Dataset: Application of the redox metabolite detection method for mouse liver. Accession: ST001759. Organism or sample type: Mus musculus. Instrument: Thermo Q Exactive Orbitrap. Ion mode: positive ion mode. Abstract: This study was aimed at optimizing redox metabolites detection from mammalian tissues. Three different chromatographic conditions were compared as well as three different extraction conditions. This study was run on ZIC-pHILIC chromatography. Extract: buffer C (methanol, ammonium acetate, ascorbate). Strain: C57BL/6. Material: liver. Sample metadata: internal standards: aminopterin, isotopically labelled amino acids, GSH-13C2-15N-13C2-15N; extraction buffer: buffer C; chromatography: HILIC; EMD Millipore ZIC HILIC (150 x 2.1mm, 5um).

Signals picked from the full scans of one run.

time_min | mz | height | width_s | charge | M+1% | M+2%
7.78 | 366.132 | 1.0e5 | 17 | - | - | -
7.78 | 306.154 | 6.2e4 | 24 | - | - | -
7.78 | 284.135 | 5.8e4 | 21 | - | - | -
7.78 | 200.165 | 4.5e4 | 96 | - | - | -
7.78 | 125.096 | 2.7e4 | 9 | - | - | -
7.81 | 354.127 | 1.4e5 | 15 | - | - | -
7.81 | 270.958 | 5.8e4 | 15 | - | - | -
7.81 | 222.097 | 4.6e4 | 38 | - | - | -
7.81 | 403.010 | 4.3e4 | 12 | - | - | -
7.81 | 242.115 | 3.9e4 | 14 | - | - | -
7.83 | 377.203 | 1.6e5 | 12 | - | - | -
7.83 | 190.144 | 1.2e5 | 17 | - | - | -
7.83 | 350.101 | 6.8e4 | 14 | - | - | -
7.83 | 266.962 | 5.2e4 | 17 | - | - | -
7.83 | 262.128 | 5.0e4 | 24 | - | - | -
7.83 | 288.203 | 4.7e4 | 20 | - | - | -
7.83 | 257.113 | 4.7e4 | 9 | - | - | -
7.83 | 362.211 | 4.1e4 | 65 | - | - | -
7.83 | 232.118 | 4.1e4 | 15 | - | - | -
7.83 | 332.999 | 3.8e4 | 41 | - | - | -
7.83 | 380.148 | 3.5e4 | 9 | - | - | -
7.83 | 191.111 | 3.5e4 | 14 | - | - | -
7.83 | 220.177 | 2.7e4 | 21 | - | - | -
7.86 | 332.145 | 2.5e5 | 14 | 1 | 21 | -
7.86 | 173.092 | 2.3e5 | 20 | - | - | -
7.86 | 249.108 | 2.2e5 | 15 | - | - | -
7.86 | 162.056 | 1.9e5 | 18 | - | - | -
7.86 | 229.154 | 1.8e5 | 17 | - | - | -
7.86 | 304.139 | 1.1e5 | 15 | - | - | -
7.86 | 377.031 | 8.0e4 | 18 | - | - | -
7.86 | 146.092 | 7.3e4 | 17 | - | - | -
7.86 | 207.098 | 7.2e4 | 21 | - | - | -
7.86 | 162.134 | 6.7e4 | 18 | - | - | -
7.86 | 85.028 | 4.9e4 | 16 | - | - | -
7.86 | 520.436 | 4.4e4 | 51 | - | - | -
7.86 | 366.158 | 3.9e4 | 7 | - | - | -
7.86 | 423.012 | 3.9e4 | 15 | - | - | -
7.86 | 244.112 | 3.6e4 | 16 | - | - | -
7.86 | 177.091 | 3.4e4 | 84 | - | - | -
7.86 | 298.096 | 3.2e4 | 26 | - | - | -
7.86 | 217.107 | 3.0e4 | 15 | - | - | -
7.88 | 162.167 | 2.4e5 | 15 | - | - | -
7.88 | 260.074 | 8.5e4 | 24 | - | - | -
7.88 | 399.013 | 7.2e4 | 12 | - | - | -
7.88 | 395.017 | 6.6e4 | 20 | - | - | -
7.88 | 393.094 | 6.2e4 | 15 | - | - | -
7.88 | 472.339 | 5.5e4 | 33 | - | - | -
7.88 | 148.982 | 4.9e4 | 18 | - | - | -
7.91 | 162.101 | 1.8e5 | 19 | - | - | -
7.91 | 397.032 | 6.2e4 | 18 | - | - | -
7.91 | 220.081 | 5.5e4 | 18 | - | - | -
7.91 | 229.235 | 5.3e4 | 114 | - | - | -
7.91 | 400.305 | 4.9e4 | 27 | - | - | -
7.91 | 476.322 | 4.6e4 | 47 | - | - | -
7.91 | 253.180 | 4.0e4 | 99 | - | - | -
7.91 | 101.060 | 4.0e4 | 140 | - | - | -
7.91 | 143.107 | 3.9e4 | 99 | - | - | -
7.91 | 123.117 | 3.4e4 | 32 | - | - | -
7.91 | 379.047 | 3.3e4 | 6 | - | - | -
7.93 | 244.129 | 1.7e5 | 18 | - | - | -
7.93 | 352.153 | 1.4e5 | 12 | - | - | -
7.93 | 260.196 | 5.3e4 | 26 | - | - | -
7.93 | 535.265 | 3.9e4 | 24 | - | - | -
7.93 | 186.185 | 3.8e4 | 98 | - | - | -
7.93 | 99.055 | 3.2e4 | 102 | - | - | -
7.93 | 244.118 | 3.2e4 | 23 | - | - | -
7.93 | 220.199 | 2.5e4 | 18 | - | - | -
7.96 | 832.113 | 2.0e5 | 12 | - | - | -
7.96 | 288.144 | 1.3e5 | 24 | - | - | -
7.96 | 102.091 | 1.1e5 | 23 | - | - | -
7.96 | 854.093 | 8.5e4 | 12 | - | - | -
7.96 | 103.039 | 7.8e4 | 9 | - | - | -
7.96 | 203.066 | 7.3e4 | 12 | - | - | -
7.96 | 213.123 | 6.9e4 | 68 | - | - | -
7.96 | 329.077 | 6.7e4 | 9 | - | - | -
7.96 | 426.209 | 4.7e4 | 18 | - | - | -
7.96 | 422.338 | 4.3e4 | 54 | - | - | -
7.96 | 758.220 | 4.2e4 | 20 | - | - | -
7.96 | 118.069 | 3.7e4 | 78 | - | - | -
7.96 | 155.045 | 3.3e4 | 15 | - | - | -
7.96 | 612.181 | 3.3e4 | 29 | - | - | -
7.96 | 173.153 | 2.8e4 | 50 | - | - | -
7.96 | 134.081 | 2.8e4 | 12 | - | - | -
7.98 | 332.170 | 2.0e5 | 21 | 1 | 25 | -
7.98 | 320.170 | 1.6e5 | 17 | - | - | -
7.98 | 183.162 | 1.5e5 | 29 | - | - | -
7.98 | 248.124 | 8.6e4 | 26 | - | - | -
7.98 | 213.064 | 7.8e4 | 14 | - | - | -
7.98 | 405.570 | 7.3e4 | 10 | - | - | -
7.98 | 376.196 | 6.5e4 | 16 | - | - | -
7.98 | 237.108 | 4.6e4 | 54 | - | - | -
7.98 | 448.350 | 3.9e4 | 29 | - | - | -
7.98 | 251.047 | 3.8e4 | 148 | - | - | -
7.98 | 278.268 | 3.7e4 | 30 | - | - | -
7.98 | 708.487 | 3.7e4 | 42 | - | - | -
7.98 | 101.107 | 3.5e4 | 59 | - | - | -
7.98 | 280.105 | 2.8e4 | 71 | - | - | -
7.98 | 82.014 | 2.7e4 | 24 | - | - | -
8.01 | 159.117 | 7.2e4 | 159 | - | - | -
8.01 | 369.213 | 5.4e4 | 27 | - | - | -
8.01 | 685.202 | 4.7e4 | 33 | - | - | -
8.01 | 416.555 | 4.7e4 | 20 | - | - | -
8.01 | 88.022 | 4.1e4 | 20 | - | - | -
8.01 | 226.159 | 4.1e4 | 137 | - | - | -
8.01 | 179.064 | 3.8e4 | 63 | - | - | -
8.01 | 188.130 | 3.4e4 | 38 | - | - | -
8.01 | 268.977 | 3.3e4 | 12 | - | - | -
8.01 | 127.075 | 3.2e4 | 27 | - | - | -
8.01 | 230.102 | 3.2e4 | 29 | - | - | -
8.03 | 211.019 | 2.4e5 | 20 | - | - | -
8.03 | 596.216 | 1.2e5 | 14 | 1 | 23 | -
8.03 | 160.126 | 1.1e5 | 7 | - | - | -
8.03 | 166.053 | 1.0e5 | 14 | - | - | -
8.03 | 235.169 | 8.2e4 | 159 | - | - | -
8.03 | 429.092 | 7.9e4 | 15 | - | - | -
8.03 | 246.145 | 7.8e4 | 18 | - | - | -
8.03 | 162.095 | 7.6e4 | 27 | - | - | -
8.03 | 80.948 | 5.9e4 | 30 | - | - | -
8.03 | 161.130 | 4.9e4 | 12 | - | - | -
8.03 | 195.088 | 2.9e4 | 30 | - | - | -
8.03 | 249.062 | 2.8e4 | 9 | - | - | -
8.06 | 203.103 | 8.7e4 | 18 | - | - | -
8.06 | 269.110 | 7.6e4 | 14 | - | - | -
8.06 | 289.139 | 7.2e4 | 14 | - | - | -
8.06 | 380.112 | 5.9e4 | 15 | - | - | -
8.06 | 134.027 | 5.7e4 | 9 | - | - | -
8.06 | 214.180 | 4.5e4 | 41 | - | - | -
8.06 | 447.050 | 4.4e4 | 9 | - | - | -
8.06 | 546.463 | 3.4e4 | 30 | - | - | -
8.06 | 220.177 | 2.8e4 | 21 | - | - | -
8.06 | 308.279 | 2.7e4 | 21 | - | - | -
8.06 | 314.146 | 2.7e4 | 20 | - | - | -
8.06 | 185.117 | 2.5e4 | 6 | - | - | -
8.08 | 274.187 | 2.5e5 | 17 | 1 | 15 | -
8.08 | 332.095 | 2.0e5 | 18 | - | - | -
8.08 | 190.119 | 1.6e5 | 18 | - | - | -
8.08 | 124.087 | 1.4e5 | 60 | - | - | -
8.08 | 359.204 | 1.0e5 | 15 | - | - | -
8.08 | 122.027 | 9.4e4 | 14 | - | - | -
8.08 | 185.159 | 5.6e4 | 29 | - | - | -
8.08 | 261.144 | 5.4e4 | 9 | - | - | -
8.08 | 402.094 | 4.6e4 | 18 | - | - | -
8.08 | 112.076 | 4.5e4 | 17 | - | - | -
8.08 | 759.571 | 4.5e4 | 30 | - | - | -
8.08 | 285.013 | 4.1e4 | 11 | - | - | -
8.08 | 460.269 | 3.8e4 | 29 | - | - | -
8.08 | 343.161 | 3.0e4 | 11 | - | - | -
8.08 | 131.118 | 2.7e4 | 12 | - | - | -
8.08 | 126.091 | 2.4e4 | 17 | - | - | -
8.11 | 302.087 | 1.9e5 | 15 | 1 | 19 | -
8.11 | 181.008 | 1.6e5 | 21 | - | - | -
8.11 | 292.115 | 5.9e4 | 14 | - | - | -
8.11 | 493.408 | 3.3e4 | 12 | - | - | -
8.11 | 120.081 | 2.7e4 | 11 | - | - | -
8.11 | 621.439 | 2.6e4 | 12 | - | - | -
8.11 | 252.123 | 2.5e4 | 30 | - | - | -
8.13 | 275.123 | 8.0e4 | 14 | - | - | -
8.13 | 156.102 | 5.4e4 | 30 | - | - | -
8.16 | 291.021 | 1.7e5 | 17 | - | - | -
8.16 | 203.015 | 1.3e5 | 20 | - | - | -
8.16 | 173.021 | 9.6e4 | 15 | - | - | -
8.16 | 310.113 | 9.4e4 | 18 | - | - | -
8.16 | 342.131 | 8.3e4 | 18 | - | - | -
8.16 | 127.050 | 7.7e4 | 17 | - | - | -
8.16 | 348.069 | 6.9e4 | 20 | - | - | -
8.16 | 193.054 | 4.4e4 | 23 | - | - | -
8.16 | 346.160 | 3.4e4 | 11 | - | - | -
8.16 | 154.134 | 3.4e4 | 45 | - | - | -
8.16 | 125.096 | 2.8e4 | 20 | - | - | -
8.16 | 74.113 | 2.5e4 | 27 | - | - | -
8.18 | 131.082 | 2.9e5 | 17 | - | - | -
8.18 | 132.077 | 8.3e4 | 17 | - | - | -
8.18 | 274.110 | 7.1e4 | 15 | - | - | -
8.18 | 168.077 | 4.8e4 | 14 | - | - | -
8.18 | 189.087 | 3.8e4 | 17 | - | - | -
8.18 | 222.113 | 3.2e4 | 20 | - | - | -
8.18 | 332.005 | 2.9e4 | 36 | - | - | -
8.21 | 168.123 | 3.5e4 | 17 | - | - | -
8.21 | 251.988 | 3.2e4 | 20 | - | - | -
8.21 | 157.170 | 2.7e4 | 21 | - | - | -
8.21 | 211.169 | 2.7e4 | 9 | - | - | -
8.21 | 100.039 | 2.6e4 | 18 | - | - | -
8.23 | 118.081 | 5.8e4 | 15 | - | - | -
8.23 | 169.122 | 3.5e4 | 29 | - | - | -
8.23 | 169.058 | 3.2e4 | 17 | - | - | -
8.26 | 203.139 | 7.9e4 | 32 | - | - | -
8.26 | 164.067 | 6.4e4 | 137 | - | - | -
8.26 | 252.159 | 2.9e4 | 26 | - | - | -
8.28 | 236.014 | 2.7e5 | 21 | - | - | -
8.28 | 618.058 | 1.4e5 | 14 | - | - | -
8.28 | 246.181 | 1.2e5 | 14 | - | - | -
8.28 | 388.058 | 1.2e5 | 14 | - | - | -
8.28 | 270.119 | 1.1e5 | 12 | - | - | -
8.28 | 854.158 | 7.8e4 | 12 | - | - | -
8.28 | 147.076 | 6.2e4 | 20 | - | - | -
8.28 | 298.141 | 4.8e4 | 11 | - | - | -
8.28 | 556.441 | 3.8e4 | 17 | - | - | -
8.28 | 640.039 | 3.5e4 | 11 | - | - | -
8.28 | 166.107 | 3.5e4 | 9 | - | - | -
8.28 | 428.036 | 3.1e4 | 6 | - | - | -
8.28 | 612.181 | 3.1e4 | 15 | - | - | -
8.28 | 476.322 | 2.9e4 | 24 | - | - | -
8.28 | 183.102 | 2.5e4 | 15 | - | - | -
8.31 | 277.089 | 1.2e5 | 18 | - | - | -
8.31 | 178.107 | 1.1e5 | 23 | - | - | -
8.31 | 272.113 | 9.5e4 | 14 | - | - | -
8.31 | 222.998 | 7.7e4 | 17 | - | - | -
8.31 | 423.190 | 7.1e4 | 15 | - | - | -
8.31 | 291.155 | 7.0e4 | 15 | - | - | -
8.31 | 141.139 | 3.5e4 | 21 | - | - | -
8.31 | 225.196 | 2.6e4 | 14 | - | - | -
8.31 | 155.154 | 2.4e4 | 12 | - | - | -
8.33 | 312.105 | 6.1e4 | 12 | - | - | -
8.33 | 82.065 | 4.2e4 | 6 | - | - | -
8.33 | 179.049 | 3.7e4 | 14 | - | - | -
8.33 | 244.980 | 3.3e4 | 9 | - | - | -
8.33 | 174.992 | 3.2e4 | 32 | - | - | -
8.33 | 236.113 | 2.8e4 | 27 | - | - | -
8.33 | 118.120 | 2.5e4 | 11 | - | - | -
8.36 | 275.069 | 1.7e5 | 14 | - | - | -
8.36 | 201.016 | 1.5e5 | 14 | - | - | -
8.36 | 118.082 | 9.4e4 | 18 | - | - | -
8.36 | 394.066 | 9.0e4 | 11 | - | - | -
8.36 | 118.091 | 8.0e4 | 14 | - | - | -
8.36 | 228.053 | 7.8e4 | 44 | - | - | -
8.36 | 416.047 | 5.1e4 | 12 | - | - | -
8.36 | 335.181 | 3.5e4 | 9 | - | - | -
8.36 | 255.009 | 3.4e4 | 23 | - | - | -
8.36 | 156.987 | 2.7e4 | 6 | - | - | -
8.36 | 404.236 | 2.4e4 | 15 | - | - | -
8.38 | 128.954 | 1.9e5 | 15 | - | - | -
8.38 | 344.088 | 1.9e5 | 20 | 1 | 16 | -
8.38 | 141.051 | 4.4e4 | 44 | - | - | -
8.41 | 366.070 | 5.1e4 | 15 | - | - | -
8.41 | 144.927 | 4.1e4 | 14 | - | - | -
8.41 | 143.040 | 3.7e4 | 32 | - | - | -
8.41 | 237.170 | 3.0e4 | 27 | - | - | -
8.41 | 384.150 | 2.7e4 | 15 | - | - | -
8.43 | 378.150 | 2.4e5 | 15 | 1 | 19 | -
8.43 | 137.046 | 2.0e5 | 6 | - | - | -
8.43 | 221.111 | 2.0e5 | 8 | - | - | -
8.43 | 144.102 | 1.2e5 | 8 | - | - | -
8.43 | 183.149 | 9.1e4 | 52 | - | - | -
8.43 | 118.091 | 7.5e4 | 8 | - | - | -
8.43 | 357.213 | 6.9e4 | 32 | - | - | -
8.43 | 249.037 | 5.5e4 | 17 | - | - | -
8.43 | 240.078 | 4.1e4 | 14 | - | - | -
8.43 | 457.158 | 3.9e4 | 17 | - | - | -
8.43 | 120.081 | 3.7e4 | 14 | - | - | -
8.43 | 220.118 | 3.4e4 | 14 | - | - | -
8.43 | 147.113 | 3.3e4 | 8 | - | - | -
8.43 | 316.188 | 3.1e4 | 12 | - | - | -
8.43 | 184.181 | 3.0e4 | 32 | - | - | -
8.43 | 250.035 | 2.5e4 | 12 | - | - | -
8.43 | 125.107 | 2.5e4 | 12 | - | - | -
8.43 | 143.107 | 2.4e4 | 20 | - | - | -
8.46 | 406.132 | 2.5e5 | 21 | 1 | 17 | -
8.46 | 219.026 | 2.2e5 | 18 | - | - | -
8.46 | 250.051 | 2.1e5 | 23 | - | - | -
8.46 | 187.069 | 8.4e4 | 18 | - | - | -
8.46 | 180.978 | 7.6e4 | 12 | - | - | -
8.46 | 129.139 | 5.3e4 | 47 | - | - | -
8.46 | 193.095 | 4.0e4 | 11 | - | - | -
8.46 | 141.066 | 4.0e4 | 33 | - | - | -
8.46 | 298.346 | 3.2e4 | 21 | - | - | -
8.46 | 200.165 | 3.1e4 | 29 | - | - | -
8.46 | 230.006 | 3.1e4 | 20 | - | - | -
8.46 | 499.205 | 3.0e4 | 12 | - | - | -
8.46 | 413.266 | 3.0e4 | 11 | - | - | -
8.48 | 493.350 | 1.0e5 | 26 | - | - | -
8.48 | 263.011 | 3.0e4 | 6 | - | - | -
8.51 | 521.381 | 1.1e5 | 20 | 1 | 36 | -
8.51 | 256.090 | 9.2e4 | 20 | - | - | -
8.51 | 178.131 | 2.8e4 | 15 | - | - | -
8.51 | 147.169 | 2.6e4 | 17 | - | - | -
8.53 | 148.097 | 1.2e5 | 15 | - | - | -
8.53 | 280.092 | 1.1e5 | 12 | - | - | -
8.53 | 165.051 | 1.0e5 | 25 | - | - | -
8.53 | 181.028 | 7.5e4 | 24 | - | - | -
8.53 | 361.208 | 6.7e4 | 11 | - | - | -
8.53 | 389.239 | 5.8e4 | 12 | - | - | -
8.53 | 185.053 | 5.7e4 | 11 | - | - | -
8.53 | 203.045 | 5.7e4 | 7 | - | - | -
8.53 | 203.042 | 5.4e4 | 9 | - | - | -
8.53 | 163.071 | 5.2e4 | 24 | - | - | -
8.53 | 200.103 | 5.1e4 | 9 | - | - | -
8.53 | 549.413 | 4.9e4 | 18 | - | - | -
8.53 | 230.113 | 4.7e4 | 17 | - | - | -
8.53 | 385.003 | 4.0e4 | 15 | - | - | -
8.53 | 178.152 | 4.0e4 | 33 | - | - | -
8.53 | 190.050 | 3.5e4 | 29 | - | - | -
8.53 | 243.095 | 3.2e4 | 9 | - | - | -
8.56 | 174.087 | 2.6e5 | 17 | - | - | -
8.56 | 383.115 | 2.3e5 | 12 | - | - | -
8.56 | 303.068 | 1.8e5 | 13 | - | - | -
8.56 | 176.128 | 1.6e5 | 17 | - | - | -
8.56 | 306.029 | 1.4e5 | 24 | - | - | -
8.56 | 463.146 | 8.6e4 | 21 | - | - | -
8.56 | 212.064 | 6.5e4 | 7 | - | - | -
8.56 | 204.098 | 6.2e4 | 15 | - | - | -
8.56 | 186.160 | 6.2e4 | 27 | - | - | -
8.56 | 236.073 | 5.5e4 | 14 | - | - | -
8.56 | 323.000 | 5.0e4 | 24 | - | - | -
8.56 | 216.066 | 4.6e4 | 18 | - | - | -
8.56 | 297.003 | 4.4e4 | 18 | - | - | -
8.56 | 279.047 | 3.6e4 | 6 | - | - | -
8.56 | 282.100 | 3.4e4 | 8 | - | - | -
8.58 | 298.097 | 1.7e5 | 16 | - | - | -
8.58 | 230.027 | 1.6e5 | 16 | - | - | -
8.58 | 286.139 | 1.5e5 | 15 | - | - | -
8.58 | 275.135 | 1.3e5 | 12 | - | - | -
8.58 | 269.116 | 1.1e5 | 15 | - | - | -
8.58 | 323.021 | 1.1e5 | 16 | - | - | -
8.58 | 234.133 | 9.7e4 | 15 | - | - | -
8.58 | 178.071 | 7.5e4 | 21 | - | - | -
8.58 | 215.064 | 7.0e4 | 19 | - | - | -
8.58 | 352.117 | 6.8e4 | 7 | - | - | -
8.58 | 257.003 | 5.8e4 | 15 | - | - | -
8.58 | 495.075 | 5.6e4 | 18 | - | - | -
8.58 | 205.118 | 5.0e4 | 10 | - | - | -
8.61 | 129.066 | 2.5e5 | 16 | - | - | -
8.61 | 310.113 | 2.2e5 | 15 | - | - | -
8.61 | 234.108 | 1.3e5 | 18 | - | - | -
8.61 | 221.063 | 1.2e5 | 24 | - | - | -
8.61 | 453.052 | 1.2e5 | 13 | - | - | -
8.61 | 203.049 | 1.0e5 | 12 | - | - | -
8.61 | 459.069 | 9.8e4 | 15 | - | - | -
8.61 | 292.102 | 9.5e4 | 15 | - | - | -
8.61 | 260.160 | 8.3e4 | 15 | - | - | -
8.61 | 320.170 | 6.5e4 | 15 | - | - | -
8.61 | 406.079 | 5.8e4 | 21 | - | - | -
8.61 | 397.065 | 4.2e4 | 13 | - | - | -
8.61 | 209.077 | 3.3e4 | 29 | - | - | -
8.63 | 415.093 | 1.7e5 | 13 | - | - | -
8.63 | 274.092 | 1.1e5 | 16 | - | - | -
8.63 | 429.078 | 6.4e4 | 13 | - | - | -
8.63 | 128.107 | 6.1e4 | 153 | - | - | -
8.63 | 242.033 | 5.7e4 | 16 | - | - | -
8.63 | 177.087 | 5.5e4 | 12 | - | - | -
8.63 | 196.073 | 3.9e4 | 15 | - | - | -
8.63 | 671.092 | 3.3e4 | 6 | - | - | -
8.66 | 233.149 | 1.9e5 | 13 | - | - | -
8.66 | 193.082 | 1.9e5 | 18 | - | - | -
8.66 | 399.098 | 1.6e5 | 19 | - | - | -
8.66 | 406.100 | 8.8e4 | 15 | - | - | -
8.66 | 235.021 | 8.5e4 | 12 | - | - | -
8.66 | 159.076 | 6.1e4 | 18 | - | - | -
8.66 | 141.999 | 5.9e4 | 27 | - | - | -
8.68 | 219.097 | 2.7e5 | 16 | - | - | -
8.68 | 125.076 | 2.1e5 | 15 | - | - | -
8.68 | 342.131 | 9.0e4 | 16 | - | - | -
8.68 | 596.232 | 8.5e4 | 10 | - | - | -
8.68 | 402.141 | 8.3e4 | 15 | - | - | -
8.68 | 294.109 | 8.3e4 | 13 | - | - | -
8.68 | 176.092 | 6.2e4 | 25 | - | - | -
8.68 | 252.144 | 6.1e4 | 12 | - | - | -
8.68 | 155.107 | 5.4e4 | 95 | - | - | -
8.68 | 189.123 | 3.6e4 | 9 | - | - | -
8.68 | 292.121 | 3.6e4 | 9 | - | - | -
8.71 | 156.065 | 2.6e5 | 13 | - | - | -
8.71 | 407.075 | 2.3e5 | 24 | - | - | -
8.71 | 156.130 | 1.8e5 | 18 | - | - | -
8.71 | 389.104 | 1.1e5 | 10 | - | - | -
8.71 | 127.039 | 8.7e4 | 33 | - | - | -
8.71 | 291.069 | 8.6e4 | 12 | - | - | -
8.71 | 488.178 | 8.4e4 | 13 | - | - | -
8.71 | 437.075 | 7.9e4 | 16 | - | - | -
8.71 | 146.081 | 7.6e4 | 24 | - | - | -
8.71 | 175.073 | 7.5e4 | 13 | - | - | -
8.71 | 414.177 | 7.2e4 | 21 | - | - | -
8.71 | 201.087 | 7.2e4 | 19 | - | - | -
8.71 | 208.073 | 6.9e4 | 16 | - | - | -
8.71 | 113.060 | 5.4e4 | 24 | - | - | -
8.71 | 157.170 | 5.0e4 | 19 | - | - | -
8.71 | 303.155 | 5.0e4 | 9 | - | - | -
8.71 | 416.079 | 4.8e4 | 13 | - | - | -
8.71 | 399.081 | 4.7e4 | 25 | - | - | -
8.73 | 392.105 | 2.0e5 | 22 | 1 | 31 | -
8.73 | 338.182 | 1.5e5 | 16 | - | - | -
8.73 | 408.054 | 9.0e4 | 10 | - | - | -
8.73 | 209.033 | 8.2e4 | 16 | - | - | -
8.73 | 290.075 | 8.2e4 | 21 | - | - | -
8.73 | 759.216 | 6.0e4 | 15 | - | - | -
8.73 | 758.219 | 5.0e4 | 21 | - | - | -
8.76 | 116.071 | 2.3e5 | 12 | - | - | -
8.76 | 144.102 | 1.8e5 | 7 | - | - | -
8.76 | 758.568 | 1.5e5 | 35 | - | - | -
8.76 | 161.092 | 1.3e5 | 18 | - | - | -
8.76 | 138.055 | 1.0e5 | 10 | - | - | -
8.76 | 710.095 | 9.3e4 | 10 | - | - | -
8.76 | 806.569 | 6.4e4 | 9 | - | - | -
8.76 | 86.096 | 6.2e4 | 25 | - | - | -
8.76 | 786.599 | 6.1e4 | 22 | - | - | -
8.76 | 339.060 | 5.0e4 | 24 | - | - | -
8.76 | 155.118 | 4.5e4 | 35 | - | - | -
8.78 | 224.083 | 2.8e5 | 16 | - | - | -
8.78 | 137.046 | 1.9e5 | 10 | - | - | -
8.78 | 328.090 | 1.7e5 | 10 | - | - | -
8.78 | 111.068 | 1.5e5 | 16 | - | - | -
8.78 | 164.085 | 1.3e5 | 16 | - | - | -
